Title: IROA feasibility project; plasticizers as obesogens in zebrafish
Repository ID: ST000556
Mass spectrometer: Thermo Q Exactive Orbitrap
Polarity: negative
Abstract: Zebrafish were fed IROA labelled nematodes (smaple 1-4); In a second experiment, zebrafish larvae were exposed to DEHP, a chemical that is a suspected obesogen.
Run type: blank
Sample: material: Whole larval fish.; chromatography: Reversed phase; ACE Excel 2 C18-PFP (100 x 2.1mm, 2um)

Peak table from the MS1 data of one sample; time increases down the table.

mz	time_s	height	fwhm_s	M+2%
126.019	405	3.8e4	75	-
168.041	405	2.9e4	69	-
198.052	405	2.2e4	35	-
210.052	405	1.9e4	28	-
102.019	405	6.8e4	89	-
153.030	405	4.8e4	58	-
155.991	405	3.1e4	89	-
255.048	405	1.4e4	2	-
145.025	406	2.2e4	58	-
196.036	406	1.4e4	6	-
92.025	406	9.5e4	6	-
117.030	406	1.5e4	12	-
97.040	407	5.3e4	12	-
242.114	407	6.9e4	2	-
234.096	407	3.0e4	2	-
89.075	407	4.0e4	7	-
159.041	407	2.2e4	56	-
98.024	407	1.1e5	89	-
88.901	407	3.7e4	1	-
80.025	407	1.3e4	2	-
112.999	408	5.3e4	113	-
184.036	408	1.4e4	20	-
113.035	408	1.3e5	92	-
89.024	408	2.8e4	15	-
225.038	408	1.4e4	1	-
157.051	409	1.3e5	3	-
87.019	409	1.4e4	54	-
92.007	409	6.0e4	1	-
246.109	409	4.2e4	2	-
128.035	409	2.7e4	87	-
92.007	410	6.3e4	5	-
238.091	410	1.4e4	2	-
120.020	411	1.7e4	5	-
138.031	411	6.5e4	80	-
259.876	411	1.5e4	6	-
85.012	411	1.5e4	14	-
135.020	411	2.3e4	68	-
88.899	411	3.0e4	1	-
102.948	411	1.5e4	3	-
272.124	412	3.0e4	2	-
264.106	412	1.5e4	2	-
88.901	412	1.3e4	2	-
234.096	413	5.6e4	2	-
101.035	413	1.4e4	49	-
242.113	413	1.1e5	2	-
92.025	413	9.6e4	5	-
99.019	413	8.7e4	49	-
88.966	413	3.6e4	2	-
340.113	413	1.6e4	2	-
141.030	413	1.3e5	90	-
222.096	413	8.2e4	2	-
180.041	413	3.6e4	71	-
229.111	413	1.8e4	2	-
89.075	414	3.1e4	2	-
298.101	414	2.1e4	2	-
108.020	414	6.0e4	83	-
129.030	414	5.8e4	83	-
182.057	414	2.6e4	72	-
88.901	414	2.0e4	2	-
88.899	414	2.4e4	3	-
83.050	414	1.5e4	2	-
127.040	415	7.9e4	3	-
111.020	416	9.6e4	96	-
92.007	416	7.1e4	2	-
92.025	417	8.6e4	1	-
96.009	417	4.6e4	2	-
157.051	417	1.3e4	2	-
173.056	417	1.4e4	29	-
92.007	418	6.1e4	2	-
143.046	418	3.9e4	81	-
92.025	418	9.3e4	2	-
96.009	418	5.2e4	9	-
92.928	418	1.6e4	11	-
97.040	418	4.8e4	12	-
261.951	419	1.3e4	5	-
92.025	419	9.3e4	2	-
89.074	419	1.9e4	1	-
124.015	420	1.4e4	4	-
88.966	421	3.6e4	4	-
89.075	421	3.0e4	1	-
88.899	421	2.2e4	4	-
88.901	421	1.6e4	1	-
166.051	422	2.2e4	2	-
231.087	422	2.2e4	2	-
219.893	422	1.5e4	5	-
162.839	422	3.0e4	70	-
92.007	423	6.8e4	11	-
167.032	423	4.3e4	2	-
213.038	423	1.8e4	2	-
229.002	423	1.7e4	2	-
235.020	423	1.4e4	2	-
89.075	423	2.5e4	3	-
171.012	423	1.6e4	3	-
112.040	423	1.6e4	14	-
127.015	423	4.3e4	107	-
110.025	423	3.2e4	79	-
89.074	423	2.3e4	1	-
88.899	423	2.3e4	2	-
131.046	423	1.9e4	68	-
92.025	424	9.1e4	6	-
272.124	424	2.7e4	4	-
88.965	425	3.2e4	8	-
119.025	425	2.9e4	61	-
199.007	425	1.9e4	13	-
129.056	426	9.5e4	2	-
197.043	426	2.3e4	2	-
217.962	426	1.4e4	13	-
227.104	426	1.3e4	2	-
89.010	427	3.2e4	3	-
185.045	427	1.9e4	2	-
123.020	428	6.9e4	95	-
112.989	428	2.5e4	36	-
167.046	428	1.4e4	18	-
88.966	428	3.1e4	3	-
90.009	428	1.3e4	2	-
139.051	428	2.2e4	60	-
288.120	429	6.4e4	2	-
280.102	429	2.6e4	2	-
125.036	429	1.2e5	90	-
107.025	429	7.7e4	76	-
136.051	429	7.2e4	99	-
95.025	429	4.9e4	36	-
150.031	429	2.4e4	72	-
97.040	429	5.0e4	28	-
110.036	429	4.1e4	106	-
89.010	430	3.0e4	4	-
263.113	430	1.4e4	2	-
92.007	431	6.6e4	5	-
96.009	431	4.4e4	35	-
92.025	431	9.0e4	2	-
231.087	431	2.3e4	2	-
91.030	431	2.0e4	34	-
92.025	432	7.5e4	1	-
264.107	432	2.2e4	4	-
272.124	433	5.0e4	3	-
91.030	433	1.9e4	24	-
92.025	434	7.7e4	2	-
219.088	434	4.4e4	2	-
89.075	434	2.1e4	2	-
189.077	434	1.7e4	2	-
89.024	434	2.9e4	88	-
88.899	434	1.9e4	3	-
112.999	435	4.7e4	5	-
89.007	435	1.4e4	2	-
92.025	435	8.1e4	3	-
98.035	435	1.7e4	56	-
89.010	436	2.6e4	8	-
92.007	436	6.3e4	3	-
128.959	436	1.5e4	31	-
95.025	437	4.3e4	4	-
201.077	437	1.6e4	4	-
92.928	437	5.1e4	1	-
94.925	437	3.3e4	1	-
231.087	437	2.6e4	2	-
372.902	438	1.5e4	30	-
245.103	438	4.2e4	2	-
160.842	438	3.5e4	76	-
189.984	439	1.5e4	3	-
143.071	439	8.8e4	2	-
187.061	439	7.8e4	2	-
255.048	439	1.7e4	2	-
89.075	439	2.5e4	5	-
157.051	439	1.4e4	3	-
92.007	440	7.0e4	6	-
114.936	441	4.3e4	11	-
260.125	441	1.4e4	2	-
123.902	441	7.4e4	16	-
84.028	441	2.1e4	60	-
318.130	441	1.9e4	2	-
245.103	441	4.3e4	2	-
116.934	441	2.0e4	11	-
288.120	441	1.4e4	2	-
182.921	442	1.6e4	6	-
125.900	442	4.6e4	15	-
136.862	442	1.1e5	16	-
180.923	442	2.0e4	14	-
164.957	442	4.7e4	87	-
176.960	442	2.4e4	62	-
138.860	442	1.5e4	7	-
92.025	444	8.8e4	5	-
95.025	444	4.5e4	17	-
86.024	444	3.4e4	24	-
82.029	444	2.7e4	60	-
92.007	444	6.4e4	3	-
88.966	445	2.2e4	8	-
92.025	445	7.3e4	12	-
189.077	445	1.5e4	5	-
199.061	446	2.1e4	2	-
89.010	448	2.3e4	8	-
226.928	449	1.6e4	52	-
217.108	449	1.5e4	3	-
164.927	449	1.3e5	80	-
263.113	449	1.3e4	2	-
92.007	449	6.6e4	4	-
158.979	450	6.2e4	81	-
166.924	450	4.1e4	77	-
304.914	450	4.5e4	67	-
198.894	451	1.3e4	5	-
178.949	451	3.8e4	74	-
231.932	451	1.7e4	26	-
